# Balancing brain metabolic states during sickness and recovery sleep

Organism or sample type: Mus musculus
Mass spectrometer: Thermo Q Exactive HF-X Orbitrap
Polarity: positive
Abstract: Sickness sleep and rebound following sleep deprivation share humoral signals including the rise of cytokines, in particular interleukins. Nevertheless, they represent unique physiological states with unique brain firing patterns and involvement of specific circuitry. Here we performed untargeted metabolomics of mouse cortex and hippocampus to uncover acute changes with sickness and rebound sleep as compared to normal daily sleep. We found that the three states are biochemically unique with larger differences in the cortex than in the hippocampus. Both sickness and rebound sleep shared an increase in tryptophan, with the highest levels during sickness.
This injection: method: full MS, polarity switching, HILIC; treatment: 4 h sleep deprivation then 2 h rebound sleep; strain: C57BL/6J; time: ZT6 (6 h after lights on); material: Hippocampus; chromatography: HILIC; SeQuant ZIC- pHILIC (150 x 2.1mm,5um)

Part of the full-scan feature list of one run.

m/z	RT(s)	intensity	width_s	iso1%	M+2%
282.9058	91	2.3e6	10	-	-
381.2014	91	2.1e6	14	28	-
118.0650	91	1.9e6	20	-	-
108.0577	91	1.9e6	16	-	-
159.0650	91	1.8e6	10	-	-
141.8935	91	1.6e6	17	-	-
285.2783	91	1.6e6	20	-	-
356.2871	91	1.5e6	19	-	-
706.5367	91	1.4e6	21	62	-
271.2821	91	1.4e6	14	-	-
239.2366	91	1.4e6	9	-	-
326.3049	91	1.4e6	16	-	-
141.8953	91	1.3e6	17	-	-
163.0752	91	1.3e6	18	-	-
242.2475	91	1.3e6	13	-	-
326.1423	91	1.2e6	21	-	-
614.5706	91	1.2e6	16	-	-
115.0541	91	1.1e6	11	-	-
396.3102	91	1.1e6	16	-	-
621.6284	91	1.0e6	13	-	-
104.0520	91	9.9e5	18	-	-
83.0490	91	8.6e5	9	-	-
263.1273	91	8.4e5	17	-	-
353.2657	91	7.5e5	8	-	-
163.1479	91	6.8e5	19	-	-
473.2636	91	6.8e5	26	-	-
300.2894	92	3.9e6	16	-	-
281.2472	92	3.2e6	10	-	-
103.8022	92	3.1e6	17	-	-
133.0646	92	2.4e6	12	-	-
284.3143	92	2.3e6	17	-	-
284.2765	92	2.2e6	18	-	-
108.0589	92	1.7e6	13	-	-
117.0697	92	1.4e6	20	-	-
285.3051	92	1.4e6	21	-	-
846.4407	92	1.2e6	13	-	-
256.2549	92	1.1e6	10	-	-
133.1010	92	9.6e5	20	-	-
104.0530	92	9.3e5	18	-	-
323.3053	92	8.6e5	9	-	-
129.0545	92	8.4e5	13	-	-
310.3097	92	8.2e5	13	-	-
191.1428	92	7.0e5	18	-	-
108.3088	92	6.5e5	9	-	-
247.2416	92	6.1e5	10	-	-
284.3064	93	5.8e6	19	-	-
250.1799	93	4.1e6	12	24	-
296.2579	93	3.9e6	17	15	-
105.0698	93	2.7e6	18	-	-
270.2426	93	2.6e6	13	-	-
570.5913	93	2.1e6	18	-	-
256.2268	93	1.7e6	7	-	-
276.2319	93	1.5e6	12	-	-
553.5657	93	1.3e6	17	-	-
256.2709	93	1.2e6	11	-	-
99.0439	93	1.1e6	13	-	-
121.1010	93	1.0e6	13	-	-
111.0439	93	9.9e5	16	-	-
279.2314	93	9.5e5	19	-	-
175.1480	93	7.4e5	13	-	-
440.2109	93	7.3e5	9	-	-
167.1065	93	5.1e5	25	-	-
270.2787	94	5.7e6	18	-	-
731.6053	94	4.9e6	18	49	17
284.2795	94	3.7e6	20	-	-
244.1905	94	3.1e6	9	-	-
415.2274	94	2.6e6	12	-	-
312.2527	94	2.4e6	12	-	-
441.2073	94	2.2e6	13	-	-
243.1825	94	1.7e6	19	-	-
511.5188	94	1.6e6	12	-	-
415.1415	94	1.5e6	18	-	-
703.5734	94	1.4e6	9	-	-
458.2337	94	1.3e6	14	-	-
404.2062	94	1.2e6	12	-	-
316.2116	94	9.3e5	15	-	-
746.5676	94	8.9e5	21	-	-
278.1517	94	8.3e5	7	-	-
314.2682	94	8.1e5	11	-	-
207.1239	94	7.7e5	20	-	-
151.1116	94	7.6e5	18	-	-
142.1445	94	7.5e5	10	-	-
142.1458	94	7.2e5	16	-	-
781.5556	94	6.9e5	14	-	-
70.5686	94	3.9e5	6	-	-
729.5895	96	5.3e6	16	40	-
228.2320	96	3.5e6	13	26	-
297.2897	96	3.4e6	20	-	-
565.5658	96	3.2e6	16	45	-
284.2714	96	2.0e6	10	-	-
284.3114	96	2.0e6	13	-	-
280.2635	96	1.8e6	17	-	-
387.1797	96	1.8e6	11	-	-
415.2785	96	1.7e6	17	-	-
198.1851	96	1.6e6	14	-	-
149.0596	96	1.2e6	22	-	-
339.3445	96	1.2e6	22	-	-
415.1459	96	1.1e6	16	-	-
211.1690	96	1.1e6	20	-	-
387.1926	96	1.1e6	13	-	-
